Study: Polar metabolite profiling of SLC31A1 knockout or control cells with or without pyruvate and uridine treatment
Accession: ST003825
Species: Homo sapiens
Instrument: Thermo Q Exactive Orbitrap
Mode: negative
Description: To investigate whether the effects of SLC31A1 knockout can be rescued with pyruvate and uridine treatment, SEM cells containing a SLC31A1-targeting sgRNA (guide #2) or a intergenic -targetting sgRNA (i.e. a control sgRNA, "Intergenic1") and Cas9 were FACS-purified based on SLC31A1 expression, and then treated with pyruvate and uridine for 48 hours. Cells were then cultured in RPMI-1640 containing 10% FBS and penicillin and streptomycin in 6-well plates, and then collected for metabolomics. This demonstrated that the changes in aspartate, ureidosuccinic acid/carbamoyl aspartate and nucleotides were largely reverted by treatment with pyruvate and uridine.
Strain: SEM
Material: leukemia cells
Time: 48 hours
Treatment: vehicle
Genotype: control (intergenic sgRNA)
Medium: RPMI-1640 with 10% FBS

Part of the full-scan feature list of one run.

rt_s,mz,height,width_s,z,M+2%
632,328.938,9.4e4,15,-,-
632,185.112,8.6e4,6,-,-
634,257.982,6.2e5,3,-,-
634,259.986,1.1e5,5,-,-
634,128.035,1.4e6,18,-,-
634,247.046,5.5e5,12,-,-
634,134.987,5.4e5,12,-,-
634,112.988,4.0e5,21,-,-
634,118.030,1.3e5,91,-,-
634,324.066,1.0e5,33,-,-
634,221.060,9.7e4,12,-,-
634,237.026,9.4e4,6,-,-
634,130.015,9.0e4,6,-,-
635,579.103,1.5e5,14,-,-
635,423.101,1.0e5,6,-,-
636,135.024,1.4e6,11,-,-
636,99.009,9.8e5,6,-,-
636,135.023,5.3e5,14,-,-
636,135.019,2.4e5,6,-,-
636,452.993,1.6e5,12,-,-
636,437.006,1.4e5,18,-,-
636,531.084,1.3e5,14,-,-
636,156.001,8.9e4,32,-,-
636,453.034,8.0e4,11,-,-
636,445.005,7.7e4,5,-,-
636,266.088,7.6e4,11,-,-
637,437.019,1.4e6,18,1,4
637,117.019,1.4e6,8,1,-
637,307.048,7.4e5,9,1,-
637,261.025,7.2e5,11,1,-
637,134.988,7.2e5,12,-,-
637,279.053,4.3e5,20,-,-
637,467.086,2.7e5,17,-,-
637,332.063,2.5e5,11,-,-
637,135.013,2.1e5,6,-,-
637,182.997,2.1e5,8,-,-
637,350.042,1.8e5,6,-,-
637,424.055,1.5e5,32,-,-
637,74.001,1.5e5,8,-,-
637,457.996,1.4e5,19,-,-
637,206.934,1.3e5,11,-,-
637,262.057,1.3e5,7,-,-
637,171.103,1.2e5,11,-,-
637,228.984,1.2e5,11,-,-
637,102.020,1.1e5,15,-,-
637,422.787,1.1e5,7,-,-
637,343.032,9.2e4,5,-,-
637,310.989,9.2e4,47,-,-
637,598.104,8.7e4,11,-,-
637,386.016,8.6e4,12,-,-
637,86.001,8.4e4,12,-,-
637,466.091,7.9e4,16,-,-
638,647.007,1.3e5,11,-,-
639,157.012,4.1e5,23,-,-
639,273.025,3.7e5,18,-,-
639,71.014,3.5e5,38,-,-
639,195.051,2.2e5,15,-,-
639,146.025,1.4e5,62,-,-
639,174.041,1.1e5,6,-,-
639,115.076,1.0e5,86,-,-
639,536.960,1.0e5,12,-,-
639,338.074,9.3e4,22,-,-
640,135.071,7.9e5,9,-,-
640,456.993,7.3e5,22,-,-
640,135.037,5.7e5,14,-,-
640,228.997,4.9e5,38,-,-
640,438.982,2.9e5,14,1,-
640,135.021,2.7e5,15,-,-
640,291.036,2.5e5,17,-,-
640,317.052,1.8e5,14,-,-
640,423.254,1.6e5,15,-,-
640,197.009,1.5e5,17,-,-
640,207.094,1.5e5,14,-,-
640,105.757,1.4e5,20,-,-
640,121.041,1.1e5,61,-,-
640,352.042,1.0e5,20,-,-
640,237.092,8.4e4,5,-,-
640,129.039,8.2e4,9,-,-
640,290.008,8.0e4,15,-,-
640,277.039,8.0e4,5,-,-
640,394.080,7.4e4,9,-,-
640,535.038,7.4e4,12,-,-
641,311.062,8.7e5,18,-,-
641,527.069,1.3e5,23,-,-
641,306.052,1.3e5,21,-,-
641,421.969,7.9e4,20,-,-
642,87.009,9.3e5,5,-,-
642,72.993,4.1e5,8,-,-
642,365.085,3.1e5,21,1,-
642,257.982,2.0e5,4,-,-
642,459.001,2.0e5,14,-,-
642,73.029,1.7e5,17,-,-
642,138.038,1.2e5,11,-,-
642,149.046,1.0e5,18,-,-
642,145.051,1.0e5,41,-,-
642,231.051,9.1e4,6,-,-
642,168.984,7.4e4,9,-,-
643,422.964,2.8e5,29,-,-
643,534.969,1.2e5,19,-,-
643,289.033,2.1e5,11,-,-
